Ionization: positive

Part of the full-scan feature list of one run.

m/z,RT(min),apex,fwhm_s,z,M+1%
254.246,5.16,6.3e3,4,-,-
254.249,5.16,6.1e3,3,-,-
255.945,5.17,1.7e4,51,-,-
350.987,5.17,4.2e3,4,-,-
348.988,5.17,4.1e3,4,-,-
348.213,5.17,3.9e3,4,-,-
214.252,5.17,1.3e4,3,-,-
327.179,5.19,4.8e3,3,-,-
257.975,5.20,4.5e3,19,-,-
282.903,5.20,4.3e3,3,-,-
256.299,5.20,6.0e3,3,-,-
288.291,5.21,4.3e3,4,-,-
110.008,5.22,1.1e4,108,-,-
228.267,5.23,5.2e3,3,-,-
272.933,5.23,1.0e4,23,-,-
230.246,5.24,2.1e4,3,1,14
142.976,5.26,2.6e4,126,-,-
126.989,5.26,4.5e3,106,-,-
238.216,5.28,4.2e3,3,1,17
218.151,5.28,4.5e3,107,1,16
282.903,5.29,4.5e3,41,-,-
839.664,5.29,5.4e3,3,-,-
839.465,5.29,5.3e3,2,-,-
839.456,5.30,5.5e3,4,-,-
839.260,5.30,4.9e3,3,-,-
839.863,5.30,3.7e3,3,-,-
134.117,5.31,7.9e3,124,-,-
158.027,5.32,2.0e4,126,-,-
174.127,5.33,1.7e4,4,1,15
209.190,5.33,4.1e3,5,-,-
169.042,5.33,4.4e3,3,-,-
280.263,5.34,2.2e4,3,1,18
298.273,5.34,3.8e3,4,1,25
324.236,5.36,1.0e4,3,1,21
256.954,5.38,3.9e3,69,-,-
453.169,5.41,5.7e3,7,-,-
437.193,5.42,1.9e4,4,1,23
514.317,5.42,3.9e3,4,1,37
415.211,5.42,5.7e3,4,1,24
362.173,5.44,4.7e3,3,1,32
219.896,5.44,3.9e3,35,-,-
346.197,5.44,3.8e4,3,1,17
429.368,5.45,3.6e4,3,1,21
159.076,5.45,1.1e4,3,-,-
307.127,5.45,1.1e4,3,1,18
459.465,5.45,4.2e4,3,1,3
238.109,5.45,2.7e4,3,2,22
325.138,5.45,1.3e4,3,1,17
482.320,5.45,7.2e3,3,1,29
521.216,5.45,7.0e3,3,1,32
238.608,5.45,6.3e3,4,-,-
230.122,5.45,4.8e3,3,-,-
288.200,5.47,2.4e4,4,-,-
760.583,5.47,3.8e3,23,1,49
337.233,5.48,4.4e3,5,-,-
293.209,5.50,8.2e3,5,1,17
395.325,5.50,5.3e3,3,1,28
226.145,5.50,3.8e3,4,-,-
468.307,5.50,1.9e4,3,1,21
169.045,5.51,4.9e3,61,-,-
279.096,5.51,4.5e4,2,-,-
298.045,5.51,2.8e4,1,-,-
88.953,5.51,1.8e4,1,-,-
318.878,5.51,1.1e4,1,-,-
345.883,5.51,7.1e3,2,-,-
273.955,5.51,6.2e3,41,-,-
302.305,5.52,4.4e4,3,1,18
214.090,5.52,4.3e4,126,-,-
539.209,5.52,1.1e4,4,1,24
457.229,5.52,6.6e3,3,-,-
257.979,5.52,4.2e3,7,-,-
239.966,5.52,1.1e4,23,-,-
318.300,5.54,3.0e4,3,1,18
258.278,5.54,5.0e3,3,1,16
272.203,5.55,1.1e4,3,1,19
256.168,5.55,3.8e3,3,-,-
288.200,5.57,3.2e4,2,1,15
282.907,5.60,3.9e3,3,-,-
426.261,5.60,3.9e3,3,1,28
455.384,5.61,1.2e4,3,1,25
382.317,5.61,9.2e3,4,1,20
175.133,5.61,5.7e3,3,-,-
321.129,5.62,2.0e4,3,1,18
552.262,5.62,1.6e4,3,1,27
149.060,5.62,1.4e4,3,1,10
353.079,5.62,6.4e3,3,1,22
569.249,5.62,4.6e3,3,1,28
104.106,5.63,4.5e4,4,1,5
253.633,5.63,4.0e4,3,2,22
490.290,5.63,2.2e4,3,1,19
468.531,5.63,1.0e4,2,-,-
295.608,5.63,7.8e3,3,2,30
262.637,5.63,6.9e3,3,-,-
263.201,5.64,7.2e3,3,-,-
263.198,5.65,7.6e3,2,-,-
518.324,5.68,8.3e3,3,1,30
494.322,5.69,4.6e4,3,1,20
350.254,5.69,5.4e3,5,1,29
516.308,5.69,4.7e3,3,1,26
266.638,5.69,9.7e3,3,2,29
228.270,5.70,3.5e4,3,1,15
272.933,5.70,9.3e3,24,-,-
239.966,5.72,9.9e3,20,-,-
605.550,5.73,5.4e3,89,-,-
266.284,5.73,4.6e3,4,1,22
284.292,5.74,1.3e4,3,1,14
300.288,5.74,1.6e4,3,1,16
322.272,5.74,5.0e3,4,1,22
760.583,5.74,4.0e3,29,-,-
284.295,5.75,1.2e4,4,1,16
149.059,5.75,8.0e3,4,-,-
445.339,5.76,4.7e3,4,1,28
358.166,5.76,5.3e3,3,-,-
363.148,5.76,4.0e3,3,-,-
245.612,5.77,4.7e3,3,-,-
447.180,5.77,5.1e3,3,1,19
490.223,5.78,5.2e3,3,1,26
474.254,5.78,4.8e3,3,-,-
311.257,5.78,3.8e3,4,1,23
416.338,5.79,7.1e3,3,1,22
245.615,5.79,4.6e3,3,-,-
494.549,5.80,3.8e4,3,1,4
308.615,5.80,1.4e4,4,2,32
595.264,5.80,9.6e3,4,1,27
374.319,5.80,8.0e3,3,1,25
258.650,5.80,7.5e3,4,2,42
275.644,5.80,6.8e3,5,2,29
513.297,5.80,5.5e3,3,2,58
300.627,5.80,5.5e3,4,-,-
457.232,5.80,3.7e3,4,-,-
578.275,5.81,3.3e4,4,1,25
562.299,5.81,5.7e3,3,1,36
476.315,5.81,5.4e3,5,1,23
532.276,5.81,4.7e3,3,1,21
372.309,5.83,2.9e4,3,1,20
255.193,5.83,2.6e4,3,-,-
482.325,5.83,8.3e3,4,1,21
258.281,5.84,6.2e3,3,1,18
258.278,5.84,5.9e3,3,1,19
322.295,5.84,4.2e3,3,1,22
304.300,5.85,1.1e4,3,1,23
277.236,5.85,9.6e3,4,-,-
659.245,5.85,4.3e3,5,1,38
282.907,5.85,4.0e3,4,3,53
343.245,5.86,3.0e4,3,1,16
321.264,5.86,1.7e4,3,-,-
511.158,5.86,1.2e4,4,1,23
527.131,5.86,7.4e3,4,1,23
256.299,5.87,4.7e3,4,1,18
478.292,5.88,1.6e4,3,1,25
302.305,5.89,1.2e4,3,1,19
502.293,5.90,1.1e4,3,1,24
415.353,5.91,1.7e4,3,1,22
542.320,5.91,1.1e4,3,1,25
568.337,5.91,4.2e3,3,-,-
279.647,5.91,2.3e4,3,-,-
343.332,5.92,6.3e3,3,1,26
321.625,5.92,3.9e3,2,2,46
544.339,5.93,1.9e4,3,1,26
291.650,5.93,4.8e3,3,2,43
185.114,5.93,4.5e3,60,-,-
291.196,5.93,4.2e3,3,-,-
282.907,5.94,4.0e3,2,-,-
442.353,5.95,6.1e3,5,1,28
619.282,5.96,6.6e3,4,1,27
566.276,5.96,5.4e3,3,1,34
260.641,5.96,1.3e4,3,2,30
635.251,5.96,8.6e3,4,1,26
61.008,5.96,5.7e3,124,-,-
81.521,5.97,1.9e4,121,-,-
526.292,5.97,1.7e4,3,1,27
579.292,5.97,1.0e4,4,1,26
659.249,5.98,3.4e4,4,1,25
643.281,5.98,2.4e4,4,1,28
349.101,5.98,6.1e3,4,2,28
330.126,5.98,1.5e4,6,2,31
504.305,5.98,1.1e4,4,-,-
361.272,5.99,1.2e4,4,1,25
303.647,5.99,1.2e4,4,2,36
398.325,5.99,2.3e4,4,1,23
516.240,5.99,1.4e4,3,1,21
337.273,5.99,1.4e4,4,1,21
460.281,5.99,8.6e3,2,1,21
302.213,5.99,6.0e3,4,-,-
524.270,5.99,5.4e3,3,-,-
455.186,5.99,5.1e3,4,1,23
473.198,6.00,1.9e4,3,1,19
500.272,6.00,1.8e4,3,1,20
258.623,6.00,1.4e4,4,-,-
590.318,6.00,1.0e4,3,-,-
479.186,6.00,1.0e4,4,-,-
497.197,6.00,6.1e3,4,1,25
541.239,6.01,3.3e4,2,-,-
231.909,6.01,7.7e3,13,-,-
319.196,6.01,6.1e3,4,-,-
100.112,6.01,3.8e3,1,-,-
279.092,6.02,8.9e3,53,-,-
518.289,6.02,6.6e3,3,2,51
566.319,6.02,4.1e4,3,-,-
520.752,6.02,3.3e4,2,-,-
459.355,6.02,2.5e4,3,-,-
271.660,6.02,2.1e4,2,2,39
539.313,6.02,2.1e4,3,2,59
558.293,6.02,1.9e4,2,1,22
457.400,6.02,1.6e4,3,1,24
483.247,6.02,1.5e4,3,1,20
627.295,6.02,1.4e4,3,-,-
542.558,6.02,1.0e4,2,-,-
628.292,6.02,9.3e3,3,1,27
313.635,6.02,9.2e3,4,2,44
520.873,6.02,8.6e3,2,-,-
551.311,6.02,7.0e3,3,2,52
589.791,6.02,4.2e3,3,-,-
508.340,6.02,4.0e3,4,-,-
281.645,6.02,3.9e3,4,-,-
582.296,6.02,3.8e3,3,1,23
321.624,6.03,2.7e4,4,2,32
621.286,6.03,2.1e4,3,-,-
588.314,6.03,8.0e3,4,1,37
288.635,6.03,4.6e3,3,-,-
325.321,6.03,4.3e3,3,-,-
619.260,6.03,3.9e3,4,1,32
333.624,6.03,3.8e3,2,2,43
291.646,6.03,3.1e4,4,2,30
314.306,6.04,4.5e3,4,1,24
436.282,6.05,9.5e3,4,-,-
185.116,6.08,4.9e3,17,-,-
126.993,6.09,3.8e3,2,-,-
239.966,6.10,9.5e3,13,-,-
466.293,6.11,7.2e3,3,1,22
330.339,6.11,9.7e3,3,1,22
330.334,6.12,9.0e3,3,1,24
448.342,6.12,3.2e4,3,1,26
573.172,6.12,4.0e3,3,1,35
235.169,6.13,1.2e4,3,1,15
273.646,6.14,1.1e4,4,2,28
530.320,6.14,5.8e3,4,1,27
528.306,6.14,4.6e3,3,1,24
760.575,6.14,4.1e3,6,-,-
365.133,6.14,5.9e3,3,1,25
313.273,6.15,1.4e4,3,1,20
365.139,6.15,5.4e3,4,1,27
454.291,6.15,2.0e4,3,1,19
570.353,6.15,1.0e4,3,1,32
376.332,6.16,4.6e3,3,1,29
546.355,6.16,4.4e3,4,1,28
279.233,6.17,2.1e4,4,-,-
462.298,6.17,1.8e4,3,1,23
268.660,6.17,6.0e3,3,-,-
539.371,6.17,3.9e3,3,2,62
580.291,6.17,4.1e4,3,1,24
496.567,6.17,3.9e4,3,1,4
184.073,6.17,1.6e4,3,-,-
309.624,6.17,1.6e4,3,2,31
240.099,6.17,7.6e3,3,-,-
534.291,6.17,6.9e3,3,1,25
515.313,6.17,6.7e3,3,2,55
286.310,6.17,4.0e3,4,-,-
597.281,6.18,1.1e4,3,1,29
534.297,6.18,6.9e3,3,1,25
301.635,6.18,6.4e3,3,2,37
268.656,6.18,5.9e3,3,-,-
336.220,6.18,5.3e3,3,-,-
459.245,6.18,3.9e3,3,-,-
340.321,6.18,1.1e4,5,1,22
517.352,6.18,7.8e3,3,2,62
276.654,6.18,7.6e3,4,-,-
564.312,6.18,5.3e3,4,1,41
459.250,6.18,4.1e3,3,-,-
495.340,6.20,1.4e4,3,2,51
972.640,6.20,6.3e3,3,1,49
497.818,6.20,5.2e3,3,1,16
473.327,6.21,1.8e4,3,2,53
928.614,6.21,1.7e4,3,1,42
475.804,6.21,6.2e3,3,2,55
464.813,6.21,5.9e3,3,2,41
184.004,6.22,9.0e3,4,-,-
239.969,6.22,8.7e3,4,-,-
884.590,6.22,4.2e4,3,1,41
451.312,6.22,1.8e4,3,2,51
453.790,6.22,7.8e3,3,-,-
889.545,6.22,5.6e3,3,1,48
442.800,6.23,7.2e3,3,2,50
124.086,6.23,2.6e4,72,-,-
272.933,6.23,7.7e3,12,-,-
282.903,6.23,4.0e3,5,-,-
429.301,6.24,9.3e3,3,2,49
420.787,6.24,5.6e3,3,2,49
845.519,6.24,1.3e4,3,1,42
504.308,6.24,9.8e3,3,1,28
431.777,6.24,6.8e3,3,2,47
231.910,6.24,4.4e3,4,-,-
801.494,6.25,3.0e4,3,1,37
332.332,6.25,7.1e3,3,1,25
303.231,6.25,5.6e3,4,1,23
409.233,6.25,4.6e3,3,-,-
292.655,6.26,1.2e4,3,2,33
752.795,6.26,1.1e4,2,-,-
773.440,6.26,7.2e3,3,1,38
735.485,6.26,6.7e3,3,-,-
387.223,6.26,5.2e3,3,2,37
661.264,6.27,4.9e3,3,1,29
363.288,6.27,4.4e3,5,1,25
645.297,6.27,4.0e3,3,1,34
605.308,6.27,8.6e3,4,-,-
329.210,6.27,8.4e3,3,-,-
316.231,6.27,8.3e3,4,1,18
736.501,6.27,4.7e3,2,-,-
297.260,6.27,4.4e3,3,-,-
401.288,6.27,3.9e3,3,-,-
291.254,6.28,4.0e4,3,1,15
492.240,6.28,3.2e4,3,1,18
365.135,6.28,2.9e4,3,1,20
708.755,6.28,2.5e4,2,1,5
449.198,6.28,1.6e4,3,1,18
336.309,6.28,1.3e4,3,1,18
691.461,6.28,1.2e4,3,-,-
729.416,6.28,1.0e4,3,1,39
151.096,6.28,8.4e3,3,-,-
538.246,6.28,7.1e3,2,-,-
375.203,6.28,4.8e3,4,1,26
380.336,6.28,4.0e3,3,-,-
436.282,6.28,4.1e4,3,1,19
335.278,6.28,3.7e4,3,-,-
246.623,6.28,3.4e4,3,2,23
454.509,6.28,2.0e4,2,-,-
568.336,6.28,8.7e3,3,1,29
490.222,6.28,6.2e3,3,-,-
692.473,6.29,5.3e3,3,-,-
664.721,6.29,3.2e4,3,1,5
647.435,6.29,1.7e4,3,1,34
513.262,6.29,8.5e3,3,2,42
390.337,6.29,7.1e3,3,1,31
618.246,6.29,5.0e3,5,-,-
343.195,6.29,4.9e3,4,2,37
667.466,6.29,4.5e3,4,-,-
987.567,6.30,1.3e4,2,1,36
685.390,6.30,1.3e4,3,1,29
586.304,6.30,7.4e3,5,1,31
502.346,6.31,1.8e4,4,1,39
277.669,6.31,6.7e3,3,-,-
486.296,6.31,6.3e3,3,2,66
597.282,6.31,4.2e4,5,-,-
564.314,6.31,2.5e4,4,1,27
280.174,6.31,2.3e4,4,-,-
289.177,6.31,1.4e4,4,2,42
269.647,6.31,1.3e4,3,2,25
598.278,6.31,1.2e4,5,1,20
177.958,6.31,1.0e4,4,-,-
997.675,6.31,9.8e3,3,1,49
374.189,6.31,8.2e3,4,2,36
342.336,6.31,5.8e3,3,1,22
321.182,6.31,5.3e3,4,2,43
665.257,6.31,5.3e3,6,1,51
570.265,6.31,4.5e3,4,-,-
485.776,6.31,4.2e3,3,-,-
564.769,6.31,4.0e3,3,-,-
526.300,6.32,4.5e4,3,2,55
496.970,6.32,3.4e4,3,-,-
765.979,6.32,2.8e4,3,2,93
184.074,6.32,2.7e4,4,-,-
518.732,6.32,2.6e4,3,-,-
524.299,6.32,2.5e4,3,1,42
280.170,6.32,2.2e4,3,-,-
498.109,6.32,2.2e4,1,-,-
356.528,6.32,2.1e4,3,3,54
603.408,6.32,2.0e4,4,-,-
515.545,6.32,1.7e4,2,-,-
754.987,6.32,1.6e4,3,2,95
267.943,6.32,1.5e4,3,-,-
797.475,6.32,1.4e4,3,2,83
641.364,6.32,1.3e4,3,1,29
269.643,6.32,1.2e4,3,2,26
259.658,6.32,1.2e4,3,2,41
565.781,6.32,9.9e3,4,1,20
258.643,6.32,9.0e3,4,-,-
522.797,6.32,7.9e3,3,1,20
297.147,6.32,7.8e3,2,2,30
517.311,6.32,7.7e3,3,2,39
557.288,6.32,7.6e3,3,-,-
595.258,6.32,7.4e3,4,1,32
788.981,6.32,7.2e3,3,2,111
482.739,6.32,6.3e3,3,2,45
543.271,6.32,6.1e3,3,2,59
566.290,6.32,4.8e3,2,2,40
336.219,6.32,4.0e3,3,-,-
326.112,6.32,3.9e3,4,-,-
339.289,6.32,4.3e4,4,1,18
620.690,6.32,3.8e4,3,-,-
301.634,6.32,1.8e4,5,2,40
557.796,6.32,1.4e4,4,2,43
805.464,6.32,1.1e4,3,2,79
534.788,6.32,9.5e3,3,1,35
602.273,6.32,9.1e3,5,-,-
450.357,6.32,8.3e3,3,1,29
340.290,6.32,8.0e3,4,-,-
351.201,6.32,6.3e3,3,3,65
796.972,6.32,4.7e3,3,-,-
269.160,6.33,8.1e3,3,-,-
318.614,6.33,9.6e3,5,-,-
